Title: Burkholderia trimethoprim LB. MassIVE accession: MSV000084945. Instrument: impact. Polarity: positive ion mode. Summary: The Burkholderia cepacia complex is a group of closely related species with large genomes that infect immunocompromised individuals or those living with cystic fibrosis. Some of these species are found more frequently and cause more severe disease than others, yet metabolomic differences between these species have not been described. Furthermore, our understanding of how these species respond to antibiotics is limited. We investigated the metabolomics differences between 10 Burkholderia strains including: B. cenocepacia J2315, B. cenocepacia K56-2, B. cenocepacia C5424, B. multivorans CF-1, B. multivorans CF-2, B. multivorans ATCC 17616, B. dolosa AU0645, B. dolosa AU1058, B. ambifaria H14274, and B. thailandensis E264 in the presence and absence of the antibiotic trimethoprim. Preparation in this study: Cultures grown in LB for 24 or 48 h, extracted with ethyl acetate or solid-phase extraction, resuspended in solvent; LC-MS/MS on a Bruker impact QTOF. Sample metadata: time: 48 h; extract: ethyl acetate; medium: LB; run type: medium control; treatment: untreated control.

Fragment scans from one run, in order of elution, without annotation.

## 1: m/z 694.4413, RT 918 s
133.0856 3 | 691.9670 8 | 692.4720 7 | 694.4451 100

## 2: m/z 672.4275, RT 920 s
89.0600 5 | 133.0860 3 | 669.9539 5 | 670.4623 6 | 672.4341 100

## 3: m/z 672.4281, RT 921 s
89.0604 2 | 669.9550 5 | 670.4566 6 | 672.4340 100

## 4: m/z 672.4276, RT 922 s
669.9572 8 | 670.4583 5 | 672.4332 100

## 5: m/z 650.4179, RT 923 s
89.0590 6 | 124.0800 3 | 133.0851 5 | 597.2351 4 | 648.4429 6 | 650.4198 100

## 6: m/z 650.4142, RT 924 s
89.0595 3 | 133.0845 2 | 647.9420 4 | 648.4460 7 | 650.4205 100

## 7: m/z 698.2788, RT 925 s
159.1165 100 | 160.1196 8 | 174.1402 20 | 393.0854 5 | 433.1178 12 | 551.1957 6 | 607.2572 10 | 622.2808 32 | 623.2841 12 | 635.2873 12 | 698.2844 16

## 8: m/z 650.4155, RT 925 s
133.0857 3 | 647.9461 4 | 648.4404 7 | 650.4196 100

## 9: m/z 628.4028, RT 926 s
89.0598 6 | 133.0849 5 | 177.1122 4 | 221.1363 3 | 625.9330 5 | 626.4324 4 | 628.4084 100

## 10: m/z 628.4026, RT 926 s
89.0594 3 | 628.4072 100

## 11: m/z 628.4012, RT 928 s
625.9277 4 | 628.4063 100

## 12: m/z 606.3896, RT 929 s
89.0596 6 | 133.0854 4 | 604.4174 4 | 606.3944 100

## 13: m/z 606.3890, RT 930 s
89.0594 3 | 604.4147 3 | 606.3939 100

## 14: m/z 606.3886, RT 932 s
89.0598 4 | 604.4198 4 | 606.3929 100

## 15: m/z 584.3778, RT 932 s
89.0595 4 | 133.0869 3 | 177.1118 5 | 221.1379 4 | 584.3809 100

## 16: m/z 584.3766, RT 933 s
89.0613 3 | 301.1437 3 | 584.3801 100

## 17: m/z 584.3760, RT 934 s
89.0603 3 | 133.0863 3 | 301.1425 3 | 584.3813 100

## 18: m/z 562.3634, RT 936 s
89.0593 8 | 133.0863 5 | 562.3682 100

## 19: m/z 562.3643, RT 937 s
89.0595 4 | 133.0853 4 | 562.3682 100

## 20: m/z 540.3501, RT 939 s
80.0545 4 | 89.0591 10 | 133.0855 6 | 177.1121 5 | 540.3553 100

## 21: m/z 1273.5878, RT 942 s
581.2433 14 | 582.2469 4 | 637.3061 100 | 638.3096 35 | 639.3126 6 | 1273.6030 38

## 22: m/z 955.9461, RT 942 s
525.1818 3 | 581.2436 32 | 582.2463 10 | 637.3057 100 | 638.3091 36 | 639.3126 8

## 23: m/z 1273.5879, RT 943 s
581.2440 14 | 582.2471 4 | 637.3073 100 | 638.3105 35 | 639.3130 6 | 1273.6052 30

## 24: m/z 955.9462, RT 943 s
525.1824 3 | 581.2442 32 | 582.2482 10 | 637.3065 100 | 638.3101 36 | 639.3127 8

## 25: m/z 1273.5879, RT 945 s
581.2441 18 | 582.2474 5 | 637.3063 100 | 638.3100 41 | 639.3132 8 | 1273.6024 28

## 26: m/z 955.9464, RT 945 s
525.1809 3 | 581.2434 32 | 582.2470 10 | 637.3055 100 | 638.3091 36 | 639.3124 8

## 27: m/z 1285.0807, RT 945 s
581.2437 12 | 582.2471 4 | 637.3071 100 | 638.3094 35 | 639.3136 9 | 659.2881 75 | 660.2914 25 | 661.2938 6 | 966.4429 10 | 966.9467 12 | 967.4498 8 | 967.9539 3 | 1273.6022 36 | 1274.6067 28 | 1275.6115 11 | 1276.6111 4 | 1285.0941 23

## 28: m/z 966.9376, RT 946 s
525.1788 3 | 581.2446 29 | 582.2479 10 | 637.3065 100 | 638.3092 35 | 639.3128 8 | 659.2874 85 | 660.2919 28 | 661.2919 5 | 966.9470 78

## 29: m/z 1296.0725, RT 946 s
637.3065 4 | 659.2872 100 | 659.7880 4 | 660.2908 34 | 661.2934 7 | 974.9344 3 | 975.4490 2 | 977.4348 18 | 977.9375 19 | 978.4377 11 | 978.9396 4 | 1292.5735 4 | 1293.0773 8 | 1293.5797 10 | 1294.0844 5 | 1296.0831 34

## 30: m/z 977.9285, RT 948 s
637.3062 8 | 638.3110 3 | 659.2872 100 | 660.2906 36 | 661.2969 9 | 974.4301 4 | 974.9308 7 | 975.4388 7 | 975.9355 3 | 977.9363 79
